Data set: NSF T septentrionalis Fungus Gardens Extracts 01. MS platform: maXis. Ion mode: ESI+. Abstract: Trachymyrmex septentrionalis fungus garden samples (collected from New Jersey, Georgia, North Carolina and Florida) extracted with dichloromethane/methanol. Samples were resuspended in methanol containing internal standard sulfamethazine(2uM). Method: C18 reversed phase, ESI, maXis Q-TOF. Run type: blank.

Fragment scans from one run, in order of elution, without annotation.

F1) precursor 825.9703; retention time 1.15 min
HIGH (above 50% of base peak) | 825.9628
MID (10-50%) | 455.8864,500.9342,508.8338,515.8592,619.9005,627.7632,664.9071,701.1655,823.0314

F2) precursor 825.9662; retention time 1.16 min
HIGH (above 50% of base peak) | 825.9725
MID (10-50%) | 309.2045,327.2201,494.7407,509.8443,596.8193,602.3527,612.7214,824.0386
LOW (below 10%) | 611.0309

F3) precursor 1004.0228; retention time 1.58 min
HIGH (above 50% of base peak) | 943.9965
MID (10-50%) | 468.0340,528.4800,541.0126,548.8534,590.7668,776.9466,845.3906,922.0026,944.9871

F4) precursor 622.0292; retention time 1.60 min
HIGH (above 50% of base peak) | 622.0300
MID (10-50%) | 274.9363,332.9371,433.4865,477.9740
LOW (below 10%) | 246.9886,300.9508,351.9629,480.4826,557.9965

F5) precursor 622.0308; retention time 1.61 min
HIGH (above 50% of base peak) | 622.0350
MID (10-50%) | 188.9887,234.8941,322.9326,351.9757,401.9650,403.0995,435.9742,493.3552,505.1738

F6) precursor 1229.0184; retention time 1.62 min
HIGH (above 50% of base peak) | 1229.0258
MID (10-50%) | 293.1795,311.1750,685.4777,703.6922,708.8445,839.2036,922.5657,934.9271,1016.9287

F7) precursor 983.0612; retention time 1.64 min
HIGH (above 50% of base peak) | 921.9960
MID (10-50%) | 422.4724,544.9886,675.3182,722.7209,742.0687,755.2655,780.9142,923.0067,924.0132

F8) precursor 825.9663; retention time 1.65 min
HIGH (above 50% of base peak) | 825.9697
MID (10-50%) | 286.9497,419.9862,638.7662,758.8896
LOW (below 10%) | 364.7047,436.0649,577.9803,602.9146,614.8072

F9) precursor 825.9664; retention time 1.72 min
HIGH (above 50% of base peak) | 825.9647
MID (10-50%) | 413.2587,448.9825,462.8607,503.8822,574.9052,586.7679,656.3280,690.0214,823.0048

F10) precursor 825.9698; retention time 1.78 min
HIGH (above 50% of base peak) | 825.9687
MID (10-50%) | 326.9373,628.7408
LOW (below 10%) | 369.9419,545.6283,558.8112,570.8900,629.9039,668.8814,712.7212

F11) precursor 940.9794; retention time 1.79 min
HIGH (above 50% of base peak) | 319.2136,395.4854,424.4723,472.8032,670.6161,675.7339,739.3896,776.6861,813.4205,901.9944

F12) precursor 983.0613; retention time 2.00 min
HIGH (above 50% of base peak) | 922.0090
MID (10-50%) | 279.0080,560.7189,572.9911,694.7641,806.8419,923.0120,923.0497,943.9936
LOW (below 10%) | 580.7629

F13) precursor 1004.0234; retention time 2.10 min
HIGH (above 50% of base peak) | 943.9935
MID (10-50%) | 553.9832,945.0089
LOW (below 10%) | 413.2605,546.7799,562.7614,610.9222,623.8127,701.4213,944.9598

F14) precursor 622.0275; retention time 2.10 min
HIGH (above 50% of base peak) | 622.0255
MID (10-50%) | 230.0815,339.2227,371.2462,400.0146,540.0014,558.0070
LOW (below 10%) | 465.8694,477.0629,477.9856

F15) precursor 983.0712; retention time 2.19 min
HIGH (above 50% of base peak) | 922.0019
MID (10-50%) | 197.0731,355.0805,434.8775,555.9295,703.6617,704.2830,917.5984,923.0212,943.9874

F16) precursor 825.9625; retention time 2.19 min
HIGH (above 50% of base peak) | 825.9713
MID (10-50%) | 512.7549,531.8032,553.2286,636.6770
LOW (below 10%) | 596.8714,630.8587,670.6100,822.0057,823.0075

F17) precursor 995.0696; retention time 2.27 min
HIGH (above 50% of base peak) | 922.0094
MID (10-50%) | 406.9197,416.4380,564.8003,762.7562,923.0026
LOW (below 10%) | 627.0606,698.9180,764.6153,923.0612

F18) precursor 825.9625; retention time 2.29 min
HIGH (above 50% of base peak) | 825.9557
MID (10-50%) | 280.9508,470.9906,522.2098,554.2903,581.9149,596.9452,684.9894,692.0580,823.0303

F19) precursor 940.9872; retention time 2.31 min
HIGH (above 50% of base peak) | 305.0021,418.9066,480.4853,500.0060,560.9739,660.1245,697.8698,754.4737,772.4059,922.0245

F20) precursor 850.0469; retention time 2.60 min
HIGH (above 50% of base peak) | 808.0029
MID (10-50%) | 808.9958,810.0191
LOW (below 10%) | 454.0155,564.8859,622.8058,627.7301,648.9415,658.8365,675.9844

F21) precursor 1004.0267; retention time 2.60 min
HIGH (above 50% of base peak) | 943.9898
MID (10-50%) | 778.2460,821.7919,922.0037,944.9744
LOW (below 10%) | 326.0397,542.8777,649.9490,701.6678,878.1598

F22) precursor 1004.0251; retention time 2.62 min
HIGH (above 50% of base peak) | 943.9879
MID (10-50%) | 335.0180,337.1057,688.8620,765.8116,796.8854,798.9852,921.9828,944.9928,945.0286

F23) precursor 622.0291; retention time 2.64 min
HIGH (above 50% of base peak) | 622.0347
MID (10-50%) | 322.9243,354.9979,371.0016,540.0005
LOW (below 10%) | 358.0009,395.9648,515.9545,535.1884,565.1824

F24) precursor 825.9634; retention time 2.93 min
HIGH (above 50% of base peak) | 825.9696
MID (10-50%) | 210.9724,445.8669,454.8840,517.1434,570.7470,574.6890,594.8381,674.7793,823.0104

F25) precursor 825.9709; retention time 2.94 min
HIGH (above 50% of base peak) | 825.9637
MID (10-50%) | 365.1205,383.2313,394.8005,540.5901,587.2975,647.8818,695.3695,822.0370
LOW (below 10%) | 471.9787

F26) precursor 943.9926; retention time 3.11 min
HIGH (above 50% of base peak) | 943.9921
LOW (below 10%) | 402.4621,409.9903,421.0676,436.8905,447.8771,664.9742,693.9388,755.9634,941.0257

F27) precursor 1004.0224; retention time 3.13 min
HIGH (above 50% of base peak) | 943.9898
MID (10-50%) | 259.1442,436.5135,550.9624,648.7686,731.1450,751.2055,836.0062,897.0560,944.9845

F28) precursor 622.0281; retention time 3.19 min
HIGH (above 50% of base peak) | 622.0253
MID (10-50%) | 275.9002,298.8706,333.9536,406.4181,409.0505,477.9989
LOW (below 10%) | 333.9053,456.9046,614.9633

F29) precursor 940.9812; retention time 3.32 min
HIGH (above 50% of base peak) | 451.9950,480.4951,498.4976,530.0094,700.9107,761.7980,768.7200,784.2755,845.9733,902.0020

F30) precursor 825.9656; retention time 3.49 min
HIGH (above 50% of base peak) | 825.9619
MID (10-50%) | 362.8567,498.9534,570.9005,589.9479,600.0520,817.6406,823.0352
LOW (below 10%) | 560.9214,584.8403

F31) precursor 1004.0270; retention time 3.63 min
HIGH (above 50% of base peak) | 943.9957
MID (10-50%) | 744.6403,842.8262,922.0206,944.9876
LOW (below 10%) | 612.1960,704.2743,730.2587,781.8221,851.7169

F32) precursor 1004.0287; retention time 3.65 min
HIGH (above 50% of base peak) | 943.9875
MID (10-50%) | 664.9916,675.8546,734.8733,779.3704,944.0873,944.9988
LOW (below 10%) | 262.9583,793.8340,946.0113

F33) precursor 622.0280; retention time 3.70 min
HIGH (above 50% of base peak) | 622.0211
MID (10-50%) | 231.1299,259.9711,361.0056,373.0021,448.4358,461.9631,477.9908,482.8774,561.7076

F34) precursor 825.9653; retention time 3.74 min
HIGH (above 50% of base peak) | 825.9700
MID (10-50%) | 456.9930,469.9142,573.8591,576.8327,673.0193,714.6412,766.9280,822.0262,823.0136

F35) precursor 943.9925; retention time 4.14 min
HIGH (above 50% of base peak) | 943.9977
MID (10-50%) | 489.4987
LOW (below 10%) | 368.9685,480.4794,496.1060,655.6922,658.9307,730.7140,755.7900,839.9473

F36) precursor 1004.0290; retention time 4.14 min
HIGH (above 50% of base peak) | 943.9932
MID (10-50%) | 585.9156,608.0139,722.7312,785.5413,836.2209,862.9786,945.0068
LOW (below 10%) | 468.9599,945.2238

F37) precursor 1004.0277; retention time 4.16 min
HIGH (above 50% of base peak) | 943.9933
MID (10-50%) | 526.7480,595.3805,668.7228,700.6833,744.8382,793.8132,889.9368,945.0013,945.7899

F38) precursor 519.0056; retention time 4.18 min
HIGH (above 50% of base peak) | 386.4765
MID (10-50%) | 245.1549,307.1570,352.9996,358.9867,386.9850,423.4849,451.4888,451.9849,464.8856

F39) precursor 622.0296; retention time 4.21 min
HIGH (above 50% of base peak) | 622.0352
MID (10-50%) | 334.0157,393.9591,419.0179,434.9603,476.0033,526.8414,558.0037,576.1944,587.9315

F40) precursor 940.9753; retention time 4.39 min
HIGH (above 50% of base peak) | 318.9796,419.0699,480.9899,524.9673,801.9804,804.7863,860.8099,888.1798
MID (10-50%) | 688.6171,810.0841

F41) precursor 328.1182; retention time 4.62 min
HIGH (above 50% of base peak) | 282.0740
MID (10-50%) | 196.0814,198.0897,235.1366,236.9830,264.0571,283.0814,284.0982,300.0851,308.9089

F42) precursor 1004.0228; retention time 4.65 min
HIGH (above 50% of base peak) | 944.0031
MID (10-50%) | 297.2473,540.9133,576.9282,644.7887,700.7878,944.1088,944.9818,945.0321,945.9958

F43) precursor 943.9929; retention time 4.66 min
HIGH (above 50% of base peak) | 943.9892
MID (10-50%) | 712.9355,742.2742,902.0107
LOW (below 10%) | 424.4686,475.9444,716.9938,719.7433,772.9173,777.8550

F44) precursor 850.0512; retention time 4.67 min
HIGH (above 50% of base peak) | 808.0054
MID (10-50%) | 809.0059,809.9940
LOW (below 10%) | 349.0159,408.8553,492.0693,544.9998,575.5068,646.9641,739.0452

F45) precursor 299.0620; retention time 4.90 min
HIGH (above 50% of base peak) | 299.0597
MID (10-50%) | 245.0009,250.9650,267.0247,281.0476,283.0289,285.0309
LOW (below 10%) | 247.0116,265.0133,279.0855

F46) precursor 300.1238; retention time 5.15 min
HIGH (above 50% of base peak) | 268.0981
MID (10-50%) | 268.9779,269.1049,269.9781,286.1052
LOW (below 10%) | 213.1144,222.8493,247.0056,252.2788,268.0064

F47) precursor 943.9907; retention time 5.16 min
HIGH (above 50% of base peak) | 943.9819
MID (10-50%) | 393.0233
LOW (below 10%) | 406.9637,491.9886,499.5453,510.8965,531.0273,645.1443,660.4034,736.9897

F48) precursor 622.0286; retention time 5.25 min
HIGH (above 50% of base peak) | 622.0270
MID (10-50%) | 298.1888,453.8061,477.9986,498.5079,501.0730,525.0489,549.0643,560.0110
LOW (below 10%) | 504.2879

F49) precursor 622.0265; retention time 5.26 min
HIGH (above 50% of base peak) | 622.0226
MID (10-50%) | 184.9988,294.9652,385.0764,419.0317,439.2902,477.1006,479.0848,506.7651,558.0292

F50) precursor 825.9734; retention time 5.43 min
HIGH (above 50% of base peak) | 825.9625
MID (10-50%) | 238.9770,381.1148,425.1258,447.4088,469.0649,572.7647,693.9877,748.9462,785.3503

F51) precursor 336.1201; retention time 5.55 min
HIGH (above 50% of base peak) | 336.1175
MID (10-50%) | 230.8987,309.0904
LOW (below 10%) | 176.8945,188.8280,222.1827,222.8891,279.0713,308.0905,313.3390

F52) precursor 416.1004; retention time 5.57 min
HIGH (above 50% of base peak) | 334.0970,398.0947,416.1062
MID (10-50%) | 276.0842,294.1041,298.0761,328.0808,335.0952,370.0532,399.0825

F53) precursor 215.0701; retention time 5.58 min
HIGH (above 50% of base peak) | 184.1145,185.1146,199.1204,212.1165,213.0694

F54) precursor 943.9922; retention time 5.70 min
HIGH (above 50% of base peak) | 943.9891
MID (10-50%) | 507.9901
LOW (below 10%) | 349.0152,436.3368,447.2384,489.9954,702.5378,742.8516,748.5821,855.0609

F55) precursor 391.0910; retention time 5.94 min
HIGH (above 50% of base peak) | 225.0427
MID (10-50%) | 258.8624,268.9886,281.0490,285.0124,299.0611,303.1230,308.1366,330.2341,346.0828

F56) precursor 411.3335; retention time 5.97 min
HIGH (above 50% of base peak) | 411.3293
MID (10-50%) | 175.1213,255.0555,305.2919,346.9442,352.2817,353.2932,363.8691,393.3313,394.3068

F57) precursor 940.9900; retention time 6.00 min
HIGH (above 50% of base peak) | 395.4794,442.4789,596.8926,680.6412,715.7864,725.1760,739.5508,817.5916,838.4401,911.0156

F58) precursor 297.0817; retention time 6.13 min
HIGH (above 50% of base peak) | 265.0205,283.0314
MID (10-50%) | 207.0283,225.0411,227.0209,248.9951,266.9998,281.0516,284.0303,284.0726

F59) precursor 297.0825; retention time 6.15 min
HIGH (above 50% of base peak) | 266.9997,283.0305
MID (10-50%) | 225.0433,265.0206,281.0503,282.0546,284.0302,285.0235
LOW (below 10%) | 248.9884,268.9987

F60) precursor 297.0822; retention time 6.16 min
HIGH (above 50% of base peak) | 283.0308
MID (10-50%) | 225.0440,248.9875,265.0189,266.0191,267.0004,267.9995,281.0500,282.0520,284.0319

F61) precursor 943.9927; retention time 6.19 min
HIGH (above 50% of base peak) | 943.9919
MID (10-50%) | 251.1949,281.0513,317.0700,498.2484,590.9080,738.7331,806.9760,823.1602
LOW (below 10%) | 662.6464

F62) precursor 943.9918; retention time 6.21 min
HIGH (above 50% of base peak) | 943.9897
MID (10-50%) | 479.6903,668.1814,670.8520,687.7784,727.1740,748.9846,755.2316,797.0387,812.4180

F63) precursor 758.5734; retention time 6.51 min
HIGH (above 50% of base peak) | 184.0720,575.5057
MID (10-50%) | 263.2356,472.8437,476.5328,505.0922,537.6826,573.5002,576.4965,629.3782

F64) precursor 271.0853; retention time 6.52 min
HIGH (above 50% of base peak) | 271.0874
MID (10-50%) | 197.1378,214.8944
LOW (below 10%) | 200.8063

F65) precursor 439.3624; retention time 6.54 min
HIGH (above 50% of base peak) | 422.3341,439.3594
MID (10-50%) | 251.9605,318.0077,321.1974,336.3219,359.2553,377.3226,379.3286,380.3136

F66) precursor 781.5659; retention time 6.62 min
HIGH (above 50% of base peak) | 184.0740
MID (10-50%) | 185.0849,208.0030,218.0093,328.7874,441.7556,508.7274,568.8968,643.3477,710.0278

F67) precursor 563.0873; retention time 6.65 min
HIGH (above 50% of base peak) | 563.0862
MID (10-50%) | 227.0238,242.8268,248.9324,286.0269,311.2183,331.2090,437.0112
LOW (below 10%) | 353.0719,546.0881

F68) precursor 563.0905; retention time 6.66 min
HIGH (above 50% of base peak) | 563.0899
MID (10-50%) | 293.0321,301.0534,303.8164,311.8154,348.7452,391.8896,446.9240,457.2921,462.9828

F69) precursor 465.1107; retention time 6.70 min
HIGH (above 50% of base peak) | 299.0624
MID (10-50%) | 225.0433,281.0498,283.0285,300.0623,301.0531,361.0176,377.7618
LOW (below 10%) | 268.9981,285.0205

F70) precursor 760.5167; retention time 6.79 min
HIGH (above 50% of base peak) | 184.0732,575.5017
MID (10-50%) | 402.8783,577.5090,705.1475
LOW (below 10%) | 399.2012,423.1754,485.0166,573.8260,576.5175

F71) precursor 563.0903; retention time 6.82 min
HIGH (above 50% of base peak) | 563.0889
MID (10-50%) | 361.0237
LOW (below 10%) | 229.0004,287.0127,308.7388,309.0303,344.9790,358.0900,418.0263,463.0488

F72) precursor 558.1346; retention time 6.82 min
HIGH (above 50% of base peak) | 359.0313
MID (10-50%) | 266.9968,285.0151,299.0615,300.0631,341.0138,355.0692,356.0698,361.0348,419.0120

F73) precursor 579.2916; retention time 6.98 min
HIGH (above 50% of base peak) | 301.1398
MID (10-50%) | 302.1398,344.9027
LOW (below 10%) | 280.1161,297.0583,350.2702,360.9173,430.1342,482.7685,485.1752

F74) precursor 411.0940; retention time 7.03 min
HIGH (above 50% of base peak) | 411.0882
MID (10-50%) | 224.0694,225.0552,226.0444,227.0417,228.0406,229.0244,300.0620,301.0568,302.0675

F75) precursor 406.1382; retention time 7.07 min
HIGH (above 50% of base peak) | 225.0431
MID (10-50%) | 207.0292,223.0626,226.0425,227.0245,281.0506,299.0602,300.0623
LOW (below 10%) | 209.0064,301.0610

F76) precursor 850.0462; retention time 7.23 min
HIGH (above 50% of base peak) | 808.0012
MID (10-50%) | 575.5002,808.9951,809.0349
LOW (below 10%) | 563.9893,583.1980,596.0035,613.8707,683.8131,700.9831

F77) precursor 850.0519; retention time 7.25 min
HIGH (above 50% of base peak) | 808.0090
MID (10-50%) | 808.9985,847.5627
LOW (below 10%) | 168.0696,210.8942,308.9455,614.8081,630.9547,647.5787,674.8712

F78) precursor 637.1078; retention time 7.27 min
HIGH (above 50% of base peak) | 637.1160
MID (10-50%) | 346.9704,380.9065,390.8561,393.0688,420.9473,509.0850,576.1219,577.1612,592.9947

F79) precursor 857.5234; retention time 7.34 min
HIGH (above 50% of base peak) | 283.0179
MID (10-50%) | 188.8498,223.0441,256.9525,337.2149,404.0223,415.2193,600.5192,641.9731,708.4188

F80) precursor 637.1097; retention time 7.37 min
HIGH (above 50% of base peak) | 637.1054
LOW (below 10%) | 287.0221,302.0606,327.1798,343.9882,344.9798,417.0515,418.6767,589.4485,623.4918

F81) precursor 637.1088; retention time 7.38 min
HIGH (above 50% of base peak) | 637.1048
LOW (below 10%) | 250.9601,271.0005,300.0647,319.8799,336.7979,399.2920,417.0441,418.0343,477.0111

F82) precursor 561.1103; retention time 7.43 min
HIGH (above 50% of base peak) | 561.1107
LOW (below 10%) | 204.9656,268.0222,284.9987,285.0243,309.2012,337.2116,355.0650,465.2106,557.0571

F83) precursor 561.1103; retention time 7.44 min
HIGH (above 50% of base peak) | 561.1108
MID (10-50%) | 301.0586
LOW (below 10%) | 223.0636,265.2744,285.0091,299.0553,300.0696,309.2161,319.0658,357.0628

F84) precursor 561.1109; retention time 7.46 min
HIGH (above 50% of base peak) | 561.1097
MID (10-50%) | 207.1164,227.0464,230.9897,270.8178,285.0111,302.0694,399.1855,447.1760,505.3643

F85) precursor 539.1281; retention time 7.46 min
HIGH (above 50% of base peak) | 299.0624
MID (10-50%) | 208.0335,210.1035,225.0533,281.0506,283.0269,285.0117,309.2025,355.0565,395.1628

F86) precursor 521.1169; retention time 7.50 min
HIGH (above 50% of base peak) | 299.0663
MID (10-50%) | 223.0707,225.0407,227.0410,281.0486,300.0620,344.9855,395.4857,415.0742,418.9966

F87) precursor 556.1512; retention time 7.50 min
HIGH (above 50% of base peak) | 299.0619,355.0723
MID (10-50%) | 225.0441,267.0020,281.0468,285.0127,303.0230,356.0731,373.0770
LOW (below 10%) | 227.0432

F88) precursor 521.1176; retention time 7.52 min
HIGH (above 50% of base peak) | 225.0452,299.0642
MID (10-50%) | 184.0791,207.0354,223.0616,226.0416,300.0630,301.0552,355.0709,400.9773

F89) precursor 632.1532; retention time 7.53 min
HIGH (above 50% of base peak) | 355.0710,359.0268,415.0343
MID (10-50%) | 223.0625,225.0424,267.0014,341.0198,344.9763,357.0508,360.0278

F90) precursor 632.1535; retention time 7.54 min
HIGH (above 50% of base peak) | 355.0697,359.0302
MID (10-50%) | 224.0627,225.0501,285.0123,299.0582,300.0608,341.0140,358.0541,360.0307

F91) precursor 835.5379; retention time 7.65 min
HIGH (above 50% of base peak) | 575.4977
MID (10-50%) | 256.9582,414.2777,464.7726,576.5010,578.2518,601.4759,630.0764,676.3393,816.5603

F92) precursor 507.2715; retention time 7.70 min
HIGH (above 50% of base peak) | 507.2677
MID (10-50%) | 223.0971,229.8165,398.2872
LOW (below 10%) | 268.9955,336.8555,366.8704,371.8730,400.7920,505.3516

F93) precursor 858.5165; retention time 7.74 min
HIGH (above 50% of base peak) | 283.0181
MID (10-50%) | 284.0172,338.2948,356.8544,502.3404,575.5011,576.2526,599.4967,601.5192,746.4897

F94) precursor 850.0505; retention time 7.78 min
HIGH (above 50% of base peak) | 808.0047
MID (10-50%) | 575.5051,808.9982
LOW (below 10%) | 502.3262,555.0642,589.5290,655.9816,676.9883,809.1168,810.0020

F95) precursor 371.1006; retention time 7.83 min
HIGH (above 50% of base peak) | 268.9799,285.0114
MID (10-50%) | 251.0408,252.0475,266.9952,270.9787,283.0288,286.0142,287.0041,299.0628

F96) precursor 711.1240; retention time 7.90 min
HIGH (above 50% of base peak) | 711.1285
MID (10-50%) | 237.2251,357.2296
LOW (below 10%) | 286.0040,300.2866,428.6742,538.1904,545.9477,684.1888,694.1791

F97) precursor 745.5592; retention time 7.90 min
HIGH (above 50% of base peak) | 603.5339
MID (10-50%) | 184.0694,222.1475,266.2709,275.0640,326.9019,421.2954,489.0490,568.3021,604.5359

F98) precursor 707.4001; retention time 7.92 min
HIGH (above 50% of base peak) | 707.3985
MID (10-50%) | 415.0381
LOW (below 10%) | 223.0588,342.1674,355.0654,359.0269,377.0383,402.9886,451.3114,535.1515

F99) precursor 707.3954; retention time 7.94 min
HIGH (above 50% of base peak) | 707.3924
MID (10-50%) | 355.0673,359.0330,360.0363,361.0273
LOW (below 10%) | 227.0507,257.2303,298.3461,357.0696,451.2278

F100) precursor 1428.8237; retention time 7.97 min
HIGH (above 50% of base peak) | 682.6325
MID (10-50%) | 353.2595,373.2247,557.3492,615.4854,683.3647,683.6448,795.6014,942.6829,943.6711

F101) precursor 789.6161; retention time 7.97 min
HIGH (above 50% of base peak) | 184.0741
MID (10-50%) | 185.0764,603.5305,787.1279
LOW (below 10%) | 239.2598,313.1960,462.3481,575.4998,604.5363,605.5442

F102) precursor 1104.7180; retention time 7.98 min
HIGH (above 50% of base peak) | 682.6375,683.6421
MID (10-50%) | 684.6326
LOW (below 10%) | 180.8982,379.9395,550.4953,552.4915,618.1462,754.3984,806.5669

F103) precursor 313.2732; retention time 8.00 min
HIGH (above 50% of base peak) | 265.0186,266.9991,283.0311,299.0613
MID (10-50%) | 225.0431,226.0444,248.9892,267.9997,281.0532,284.0316

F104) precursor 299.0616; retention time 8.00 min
HIGH (above 50% of base peak) | 299.0602
MID (10-50%) | 225.0446,265.0191,281.0492,283.0330,284.0314,285.0213
LOW (below 10%) | 192.9800,248.9865,268.0053

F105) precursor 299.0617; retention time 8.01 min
HIGH (above 50% of base peak) | 283.0306,299.0627
MID (10-50%) | 225.0444,248.9881,265.0194,266.0171,266.9960,281.0533,282.0515,284.0264

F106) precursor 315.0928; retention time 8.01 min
HIGH (above 50% of base peak) | 266.9996,283.0302,299.0636
MID (10-50%) | 225.0421,248.9876,265.0190,268.0000,281.0531,284.0299,300.0622

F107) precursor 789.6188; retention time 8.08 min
HIGH (above 50% of base peak) | 184.0733
MID (10-50%) | 185.0786,787.1320
LOW (below 10%) | 253.2520,341.3104,378.3025,393.6667,577.5125,601.5115,604.5292

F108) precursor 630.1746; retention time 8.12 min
HIGH (above 50% of base peak) | 299.0626,355.0704
MID (10-50%) | 223.0665,225.0428,227.0244,285.0073,300.0622,356.0724,359.0265,429.0871

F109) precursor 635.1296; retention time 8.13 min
HIGH (above 50% of base peak) | 635.1293
MID (10-50%) | 357.0682
LOW (below 10%) | 281.0504,283.0498,299.0619,301.0591,355.0686,356.0670,358.0680,375.0753

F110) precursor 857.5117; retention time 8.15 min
HIGH (above 50% of base peak) | 283.0213,599.5064
MID (10-50%) | 236.2324,467.2961,474.9957,575.5067,576.5068,590.5543,600.4803,733.4041

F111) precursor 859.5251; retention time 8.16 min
HIGH (above 50% of base peak) | 283.0203
MID (10-50%) | 263.2299,479.3162,508.9191,575.4969,576.5180,599.4984,600.5123,743.4519,803.5625

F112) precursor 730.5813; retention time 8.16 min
HIGH (above 50% of base peak) | 184.0736
MID (10-50%) | 185.0749,292.9778,311.3244,365.1326,376.3144,575.5421,589.5380,590.5491,654.7814

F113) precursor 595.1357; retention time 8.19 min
HIGH (above 50% of base peak) | 225.0443,281.0498,299.0603,355.0675
MID (10-50%) | 282.0540,284.0417,285.0061,300.0622,301.0572,356.0758

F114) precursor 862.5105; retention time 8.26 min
HIGH (above 50% of base peak) | 621.4816,804.5494
MID (10-50%) | 599.5009,602.5280,603.5303,622.4974,623.4974,745.4767,805.5607,806.5620

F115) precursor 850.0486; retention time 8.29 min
HIGH (above 50% of base peak) | 808.0001
MID (10-50%) | 293.9821,575.4965,576.5094,590.5262,809.0057
LOW (below 10%) | 279.9310,337.2904,675.9874,749.4890

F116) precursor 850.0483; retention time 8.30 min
HIGH (above 50% of base peak) | 808.0003
MID (10-50%) | 575.5040,808.9859
LOW (below 10%) | 293.9784,355.0775,590.5347,599.5026,726.7890,790.5370,831.5273

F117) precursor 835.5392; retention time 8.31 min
HIGH (above 50% of base peak) | 575.5084
MID (10-50%) | 262.1382,337.2709,419.2558,576.4999,577.5026,745.4786,780.5405,804.5474,805.5510

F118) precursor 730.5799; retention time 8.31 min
HIGH (above 50% of base peak) | 184.0745
MID (10-50%) | 206.1871,284.0503,298.8962,521.2581,589.5087,589.5530,589.5998,590.5836,591.5690
